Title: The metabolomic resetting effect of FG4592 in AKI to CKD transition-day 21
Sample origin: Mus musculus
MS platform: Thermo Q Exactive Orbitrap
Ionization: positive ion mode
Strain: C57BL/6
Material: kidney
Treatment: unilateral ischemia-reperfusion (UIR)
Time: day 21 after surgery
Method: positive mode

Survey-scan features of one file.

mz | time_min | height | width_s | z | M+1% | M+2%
206.1 | 0.65 | 3.3e5 | 10 | - | - | -
142.0 | 0.65 | 2.8e5 | 43 | - | - | -
143.1 | 0.65 | 2.8e5 | 34 | - | - | -
186.1 | 0.65 | 1.9e5 | 27 | - | - | -
137.0 | 0.67 | 2.3e6 | 11 | - | - | -
136.1 | 0.67 | 1.1e6 | 33 | - | - | -
194.1 | 0.67 | 8.9e5 | 7 | - | - | -
111.1 | 0.67 | 8.7e5 | 11 | - | - | -
140.1 | 0.67 | 5.4e5 | 11 | - | - | -
88.0 | 0.67 | 4.9e5 | 24 | - | - | -
154.1 | 0.67 | 4.0e5 | 10 | - | - | -
181.1 | 0.67 | 2.1e5 | 42 | - | - | -
139.1 | 0.67 | 2.0e5 | 11 | - | - | -
140.0 | 0.67 | 2.0e5 | 42 | - | - | -
197.1 | 0.67 | 1.7e5 | 35 | - | - | -
143.0 | 0.70 | 2.0e6 | 23 | - | - | -
84.0 | 0.70 | 1.6e6 | 37 | 1 | 6 | -
144.1 | 0.70 | 1.4e6 | 15 | - | - | -
224.1 | 0.70 | 5.5e5 | 7 | - | - | -
111.1 | 0.70 | 4.9e5 | 12 | - | - | -
195.1 | 0.70 | 2.8e5 | 5 | - | - | -
211.1 | 0.70 | 2.4e5 | 44 | - | - | -
180.1 | 0.70 | 2.1e5 | 10 | - | - | -
178.1 | 0.70 | 1.7e5 | 12 | - | - | -
117.0 | 0.70 | 1.6e5 | 21 | - | - | -
205.1 | 0.72 | 2.6e6 | 14 | - | - | -
132.1 | 0.72 | 2.6e6 | 17 | 1 | 7 | 8
115.0 | 0.72 | 2.0e6 | 23 | - | - | -
167.1 | 0.72 | 8.3e5 | 6 | - | - | -
154.1 | 0.72 | 4.3e5 | 29 | - | - | -
115.1 | 0.72 | 2.6e5 | 34 | - | - | -
217.2 | 0.72 | 2.1e5 | 16 | - | - | -
97.0 | 0.72 | 1.6e5 | 35 | - | - | -
160.0 | 0.74 | 9.7e5 | 6 | 1 | 16 | 25
111.1 | 0.74 | 8.4e5 | 9 | - | - | -
119.1 | 0.74 | 5.7e5 | 10 | - | - | -
119.1 | 0.74 | 2.8e5 | 7 | - | - | -
187.1 | 0.74 | 2.6e5 | 16 | - | - | -
184.1 | 0.74 | 2.0e5 | 37 | - | - | -
124.0 | 0.77 | 1.0e6 | 37 | - | - | -
123.0 | 0.77 | 3.9e5 | 19 | - | - | -
158.1 | 0.77 | 3.8e5 | 39 | - | - | -
137.1 | 0.77 | 3.7e5 | 11 | - | - | -
135.0 | 0.77 | 2.8e5 | 33 | - | - | -
103.0 | 0.77 | 2.7e5 | 23 | - | - | -
174.1 | 0.77 | 2.2e5 | 24 | - | - | -
167.0 | 0.77 | 1.8e5 | 23 | - | - | -
181.1 | 0.77 | 1.6e5 | 31 | - | - | -
205.1 | 0.79 | 2.7e6 | 6 | 1 | 15 | -
391.3 | 0.79 | 8.3e5 | 45 | - | - | -
237.2 | 0.79 | 4.4e5 | 6 | 1 | 27 | -
121.1 | 0.79 | 3.7e5 | 21 | - | - | -
182.1 | 0.79 | 2.4e5 | 16 | - | - | -
132.1 | 0.82 | 2.7e6 | 7 | 1 | 7 | -
171.1 | 0.82 | 2.5e6 | 41 | 1 | 9 | -
128.1 | 0.82 | 2.2e6 | 25 | - | - | -
144.1 | 0.82 | 1.3e6 | 6 | - | - | -
177.0 | 0.82 | 1.3e6 | 43 | 1 | 10 | -
194.1 | 0.82 | 8.6e5 | 10 | - | - | -
223.1 | 0.82 | 6.2e5 | 41 | - | - | -
136.0 | 0.82 | 5.6e5 | 35 | - | - | -
224.1 | 0.82 | 5.2e5 | 9 | - | - | -
140.1 | 0.82 | 5.0e5 | 13 | - | - | -
107.1 | 0.82 | 4.8e5 | 15 | - | - | -
152.1 | 0.82 | 4.6e5 | 12 | - | - | -
115.1 | 0.82 | 2.5e5 | 12 | - | - | -
139.0 | 0.82 | 2.3e5 | 30 | - | - | -
214.1 | 0.82 | 1.6e5 | 37 | - | - | -
205.1 | 0.84 | 3.0e6 | 7 | 1 | 13 | -
160.1 | 0.84 | 5.5e5 | 45 | - | - | -
153.1 | 0.84 | 4.3e5 | 34 | - | - | -
135.1 | 0.84 | 3.1e5 | 39 | - | - | -
170.1 | 0.84 | 2.7e5 | 13 | - | - | -
164.1 | 0.84 | 2.0e5 | 32 | - | - | -
176.1 | 0.84 | 1.8e5 | 34 | - | - | -
160.0 | 0.86 | 1.2e6 | 21 | - | - | -
126.1 | 0.86 | 1.1e6 | 9 | - | - | -
392.3 | 0.86 | 2.5e5 | 44 | - | - | -
117.1 | 0.86 | 2.1e5 | 12 | - | - | -
126.1 | 0.86 | 2.0e5 | 9 | - | - | -
108.0 | 0.86 | 1.7e5 | 27 | - | - | -
123.1 | 0.89 | 1.5e6 | 23 | - | - | -
199.2 | 0.89 | 1.1e6 | 24 | 1 | 14 | -
130.1 | 0.89 | 9.9e5 | 13 | - | - | -
158.1 | 0.89 | 6.0e5 | 30 | - | - | -
237.2 | 0.89 | 4.7e5 | 16 | 1 | 26 | 23
99.1 | 0.89 | 4.6e5 | 32 | - | - | -
128.1 | 0.89 | 4.3e5 | 13 | - | - | -
98.1 | 0.89 | 4.2e5 | 31 | - | - | -
187.1 | 0.89 | 2.7e5 | 10 | - | - | -
436.3 | 0.89 | 2.2e5 | 35 | 1 | 39 | -
132.1 | 0.91 | 2.7e6 | 22 | 1 | 7 | -
111.1 | 0.91 | 9.8e5 | 17 | - | - | -
129.1 | 0.91 | 7.4e5 | 16 | - | - | -
206.1 | 0.91 | 3.3e5 | 9 | - | - | -
287.1 | 0.91 | 2.8e5 | 37 | - | - | -
139.1 | 0.91 | 1.9e5 | 21 | - | - | -
144.1 | 0.94 | 1.2e6 | 13 | - | - | -
167.1 | 0.94 | 6.1e5 | 24 | - | - | -
152.1 | 0.94 | 4.6e5 | 9 | - | - | -
83.1 | 0.94 | 3.9e5 | 12 | - | - | -
102.1 | 0.96 | 1.9e6 | 7 | - | - | -
144.1 | 0.96 | 1.2e6 | 21 | - | - | -
140.0 | 0.96 | 4.8e5 | 43 | - | - | -
180.1 | 0.96 | 4.7e5 | 39 | - | - | -
179.1 | 0.96 | 2.4e5 | 48 | - | - | -
109.1 | 0.96 | 1.7e5 | 31 | - | - | -
143.0 | 0.98 | 1.5e6 | 9 | - | - | -
126.1 | 0.98 | 1.0e6 | 25 | 1 | 15 | -
151.1 | 0.98 | 1.0e6 | 6 | - | - | -
129.1 | 0.98 | 4.1e5 | 7 | - | - | -
144.1 | 1.01 | 1.2e6 | 6 | - | - | -
163.0 | 1.01 | 3.1e5 | 39 | - | - | -
125.0 | 1.01 | 2.1e5 | 39 | - | - | -
169.0 | 1.01 | 1.6e5 | 35 | - | - | -
143.0 | 1.04 | 1.6e6 | 4 | - | - | -
166.1 | 1.04 | 8.7e5 | 26 | - | - | -
130.1 | 1.04 | 8.7e5 | 6 | - | - | -
224.1 | 1.04 | 5.4e5 | 14 | - | - | -
83.1 | 1.04 | 4.2e5 | 9 | - | - | -
125.1 | 1.04 | 3.9e5 | 38 | - | - | -
112.0 | 1.04 | 2.5e5 | 15 | - | - | -
143.1 | 1.04 | 2.0e5 | 10 | - | - | -
205.1 | 1.06 | 3.0e6 | 16 | 1 | 12 | -
160.0 | 1.06 | 1.7e6 | 13 | 1 | 9 | -
102.1 | 1.06 | 1.1e6 | 7 | - | - | -
142.1 | 1.06 | 3.1e5 | 18 | - | - | -
155.0 | 1.08 | 1.6e6 | 15 | - | - | -
143.0 | 1.08 | 1.6e6 | 6 | - | - | -
151.1 | 1.08 | 1.1e6 | 9 | - | - | -
93.1 | 1.08 | 3.6e5 | 41 | - | - | -
100.1 | 1.08 | 2.7e5 | 11 | - | - | -
135.9 | 1.08 | 2.6e5 | 28 | - | - | -
182.1 | 1.08 | 2.6e5 | 16 | - | - | -
183.0 | 1.10 | 2.8e6 | 15 | - | - | -
137.0 | 1.10 | 2.4e6 | 24 | - | - | -
142.0 | 1.10 | 2.3e6 | 34 | - | - | -
155.0 | 1.10 | 1.9e6 | 8 | 1 | 18 | -
132.0 | 1.10 | 1.4e6 | 34 | - | - | -
115.0 | 1.10 | 9.4e5 | 8 | - | - | -
146.2 | 1.10 | 5.4e5 | 9 | - | - | -
185.0 | 1.10 | 2.5e5 | 15 | - | - | -
174.1 | 1.10 | 2.3e5 | 19 | - | - | -
112.0 | 1.10 | 2.1e5 | 10 | - | - | -
160.0 | 1.13 | 2.3e6 | 13 | 1 | 13 | -
113.0 | 1.13 | 2.0e6 | 13 | - | - | -
136.1 | 1.13 | 8.1e5 | 8 | - | - | -
164.1 | 1.15 | 6.4e5 | 5 | - | - | -
170.1 | 1.15 | 5.4e5 | 18 | - | - | -
99.0 | 1.15 | 4.5e5 | 19 | - | - | -
137.1 | 1.15 | 3.6e5 | 9 | - | - | -
100.1 | 1.15 | 2.7e5 | 13 | - | - | -
150.1 | 1.15 | 1.9e5 | 11 | - | - | -
192.1 | 1.17 | 2.6e6 | 6 | 1 | 8 | -
205.1 | 1.17 | 2.4e6 | 6 | - | - | -
124.0 | 1.17 | 2.1e6 | 5 | - | - | -
101.1 | 1.17 | 2.0e6 | 11 | - | - | -
129.0 | 1.17 | 1.9e6 | 5 | - | - | -
243.0 | 1.17 | 1.8e6 | 4 | - | - | -
164.1 | 1.17 | 1.7e6 | 5 | - | - | -
156.0 | 1.17 | 1.7e6 | 6 | - | - | -
101.0 | 1.17 | 1.4e6 | 4 | - | - | -
83.0 | 1.17 | 1.4e6 | 6 | - | - | -
174.0 | 1.17 | 1.3e6 | 6 | - | - | -
224.0 | 1.17 | 1.1e6 | 6 | - | - | -
209.1 | 1.17 | 9.4e5 | 8 | - | - | -
201.0 | 1.17 | 7.5e5 | 45 | - | - | -
111.0 | 1.17 | 5.9e5 | 6 | - | - | -
172.0 | 1.17 | 5.9e5 | 9 | - | - | -
168.0 | 1.17 | 5.4e5 | 9 | - | - | -
197.0 | 1.17 | 4.7e5 | 7 | - | - | -
100.0 | 1.17 | 4.7e5 | 8 | - | - | -
272.9 | 1.17 | 4.3e5 | 5 | - | - | -
281.2 | 1.17 | 4.1e5 | 13 | - | - | -
208.0 | 1.17 | 3.6e5 | 5 | - | - | -
245.0 | 1.17 | 3.6e5 | 8 | - | - | -
111.5 | 1.17 | 3.3e5 | 5 | - | - | -
87.0 | 1.17 | 3.0e5 | 15 | - | - | -
158.0 | 1.17 | 2.9e5 | 5 | - | - | -
166.1 | 1.17 | 2.6e5 | 5 | - | - | -
139.1 | 1.17 | 2.4e5 | 11 | - | - | -
100.1 | 1.17 | 2.2e5 | 5 | - | - | -
95.1 | 1.17 | 2.0e5 | 11 | - | - | -
134.1 | 1.17 | 1.8e5 | 11 | - | - | -
139.1 | 1.17 | 1.6e5 | 7 | - | - | -
82.0 | 1.19 | 2.9e6 | 5 | - | - | -
103.0 | 1.19 | 2.9e6 | 5 | - | - | -
98.0 | 1.19 | 2.7e6 | 5 | - | - | -
258.0 | 1.19 | 2.3e6 | 5 | - | - | -
95.0 | 1.19 | 2.3e6 | 9 | - | - | -
94.5 | 1.19 | 2.2e6 | 5 | - | - | -
111.0 | 1.19 | 2.2e6 | 5 | 1 | 7 | 10
121.0 | 1.19 | 2.1e6 | 6 | 1 | 13 | -
124.0 | 1.19 | 2.1e6 | 5 | - | - | -
81.5 | 1.19 | 2.0e6 | 5 | - | - | -
137.1 | 1.19 | 2.0e6 | 5 | - | - | -
83.5 | 1.19 | 1.7e6 | 5 | - | - | -
240.1 | 1.19 | 1.7e6 | 9 | - | - | -
85.0 | 1.19 | 1.6e6 | 5 | - | - | -
191.1 | 1.19 | 1.6e6 | 8 | - | - | -
